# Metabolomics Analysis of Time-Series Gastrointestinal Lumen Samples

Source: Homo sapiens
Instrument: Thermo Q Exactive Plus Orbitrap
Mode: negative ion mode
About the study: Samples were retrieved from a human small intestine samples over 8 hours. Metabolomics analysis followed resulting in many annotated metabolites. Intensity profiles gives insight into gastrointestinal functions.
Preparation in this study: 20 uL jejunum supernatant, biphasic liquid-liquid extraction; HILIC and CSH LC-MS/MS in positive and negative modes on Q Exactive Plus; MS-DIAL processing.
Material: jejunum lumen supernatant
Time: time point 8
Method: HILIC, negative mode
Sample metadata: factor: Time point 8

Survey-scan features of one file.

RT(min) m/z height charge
1.06 96.958 1.6e5 -
1.06 121.039 1.5e5 -
1.06 279.232 1.5e5 -
1.06 269.011 1.5e5 -
1.06 325.037 1.4e5 -
1.06 255.232 1.3e5 -
1.06 585.270 1.1e5 1
1.06 223.133 1.1e5 -
1.06 229.936 9.5e4 -
1.06 167.835 4.8e5 -
1.06 401.289 2.6e5 1
1.06 238.985 1.7e5 -
1.06 389.245 1.7e5 1
1.07 242.996 5.0e5 1
1.07 321.209 1.6e5 -
1.07 66.008 1.4e5 -
1.07 234.990 9.3e4 -
1.08 295.226 3.9e5 1
1.08 84.007 2.1e5 -
1.08 401.089 6.9e5 1
1.08 263.022 6.0e5 1
1.08 229.016 4.5e5 1
1.08 293.211 2.1e5 1
1.08 243.032 2.0e5 -
1.08 285.006 1.6e5 1
1.08 345.108 1.5e5 -
1.08 135.969 1.4e5 -
1.08 206.995 1.3e5 -
1.08 227.001 1.0e5 -
1.08 269.211 9.6e4 -
1.09 89.023 4.4e5 -
1.09 423.074 2.6e5 1
1.09 134.893 2.4e5 -
1.09 309.206 1.9e5 1
1.09 228.980 9.2e4 -
1.09 195.809 8.9e4 -
1.10 148.075 6.0e5 1
1.10 211.096 2.6e5 -
1.10 258.991 2.4e5 -
1.10 239.091 1.4e5 -
1.10 337.204 1.2e5 1
1.10 197.806 9.7e4 -
1.11 365.089 3.7e5 1
1.11 201.065 2.8e5 1
1.11 349.095 1.7e5 1
1.11 136.075 1.1e5 -
1.11 376.113 1.0e5 -
1.11 392.108 1.0e5 -
1.12 279.162 3.3e5 1
1.12 65.013 3.3e5 -
1.12 395.006 2.3e5 1
1.12 109.039 1.3e5 -
1.12 153.867 1.1e5 -
1.12 92.926 1.0e5 -
1.12 254.996 9.7e4 -
1.13 222.936 6.1e5 -
1.13 68.013 5.1e5 -
1.13 261.006 4.0e5 -
1.13 153.018 3.1e5 -
1.13 309.173 3.1e5 1
1.13 297.242 2.6e5 1
1.13 183.028 1.3e5 -
1.13 244.975 4.2e5 1
1.13 138.018 4.1e5 -
1.13 61.987 3.8e5 -
1.13 289.001 2.5e5 -
1.13 209.044 1.2e5 -
1.13 122.034 9.4e4 -
1.14 95.023 1.3e5 -
1.15 240.980 5.2e5 1
1.15 287.835 4.7e5 -
1.15 158.899 4.4e5 -
1.15 138.939 4.1e5 -
1.15 261.043 1.9e5 -
1.15 229.860 1.9e5 -
1.15 155.905 1.9e5 -
1.15 349.001 1.6e5 -
1.15 159.895 1.5e5 -
1.15 200.880 1.5e5 -
1.15 244.908 1.2e5 -
1.15 106.039 1.2e5 -
1.15 231.860 9.3e4 -
1.15 201.875 9.0e4 -
1.15 182.873 8.8e4 -
1.15 465.302 3.2e5 1
1.15 144.044 2.4e5 -
1.16 92.024 1.2e5 -
1.17 162.981 1.4e5 -
1.17 118.991 1.3e5 -
1.17 311.221 7.0e5 1
1.17 155.872 2.7e5 -
1.17 65.013 2.5e5 -
1.17 157.870 1.5e5 -
1.17 111.007 1.4e5 -
1.17 309.206 1.4e5 1
1.17 353.199 1.3e5 -
1.17 135.043 9.1e4 -
1.18 293.175 4.9e5 1
1.18 171.101 3.7e5 1
1.18 277.001 2.4e5 -
1.18 248.923 1.2e5 -
1.18 197.806 1.1e5 -
1.18 183.101 1.1e5 -
1.18 233.011 1.1e5 -
1.19 61.987 3.6e5 -
1.19 129.054 1.4e5 -
1.19 410.126 9.9e4 -
1.20 373.022 2.0e5 1
1.20 249.006 1.5e5 -
1.20 338.069 1.3e5 -
1.20 197.044 1.1e5 -
1.21 135.043 6.3e5 1
1.21 275.022 4.1e5 1
1.21 211.096 4.1e5 1
1.21 107.023 1.6e5 -
1.21 325.037 1.0e5 -
1.21 283.107 1.0e5 -
1.21 195.065 3.3e5 1
1.21 189.018 2.2e5 1
1.21 213.014 2.1e5 -
1.21 375.240 2.0e5 1
1.21 155.070 1.9e5 1
1.21 270.170 1.2e5 -
1.21 127.013 1.1e5 -
1.21 140.984 1.0e5 -
1.22 245.011 6.2e5 1
1.22 246.991 6.1e5 1
1.22 132.866 3.8e5 -
1.22 277.070 3.7e5 1
1.23 267.159 1.7e5 1
1.23 207.065 1.2e5 -
1.23 315.253 9.0e4 -
1.23 167.033 8.9e4 -
1.23 209.084 1.8e5 -
1.23 167.070 1.3e5 -
1.23 112.986 1.1e5 -
1.23 230.996 1.1e5 -
1.24 204.980 4.8e5 1
1.24 234.990 3.4e5 -
1.24 113.023 2.3e5 -
1.24 242.012 2.2e5 1
1.24 92.926 1.0e5 -
1.25 61.987 4.2e5 -
1.25 171.101 3.1e5 1
1.25 241.070 3.1e5 1
1.25 155.033 2.4e5 -
1.25 285.006 2.3e5 1
1.25 162.901 9.8e4 -
1.26 261.006 5.8e5 1
1.26 112.984 4.2e5 -
1.26 89.023 4.1e5 1
1.26 319.012 1.5e5 -
1.26 223.060 1.3e5 -
1.26 221.080 1.2e5 -
1.27 99.043 3.5e5 -
1.27 403.105 2.7e5 1
1.27 84.007 2.4e5 -
1.27 366.100 2.0e5 1
1.27 286.985 1.6e5 -
1.27 371.242 1.2e5 -
1.28 169.832 4.8e5 -
1.28 132.866 4.4e5 -
1.28 167.835 3.9e5 -
1.28 307.012 3.9e5 1
1.28 171.830 2.1e5 -
1.28 133.013 1.1e5 -
1.28 262.986 1.0e5 -
1.28 102.987 9.8e4 -
1.28 144.922 6.3e5 -
1.28 61.987 4.2e5 -
1.28 134.863 3.1e5 -
1.28 495.095 3.1e5 1
1.28 101.932 3.1e5 -
1.28 299.022 1.7e5 -
1.28 160.934 1.4e5 -
1.28 417.211 1.3e5 -
1.28 273.006 1.1e5 -
1.28 258.007 9.9e4 -
1.29 297.060 3.6e5 -
1.29 139.075 3.1e5 1
1.29 112.984 3.1e5 -
1.29 115.038 1.9e5 -
1.29 127.002 1.8e5 -
1.29 129.054 1.7e5 -
1.29 218.995 1.7e5 -
1.29 98.937 1.3e5 -
1.29 153.867 1.2e5 -
1.29 108.019 1.1e5 -
1.29 157.085 9.8e4 -
1.29 102.930 9.0e4 -
1.30 89.023 3.8e5 -
1.30 437.089 3.3e5 1
1.31 343.211 1.3e5 -
1.32 173.117 1.4e5 -
1.32 276.798 5.9e5 -
1.32 337.739 5.4e5 -
1.32 438.647 4.0e5 -
1.32 227.829 2.1e5 -
1.32 313.837 2.0e5 -
1.32 440.643 1.9e5 -
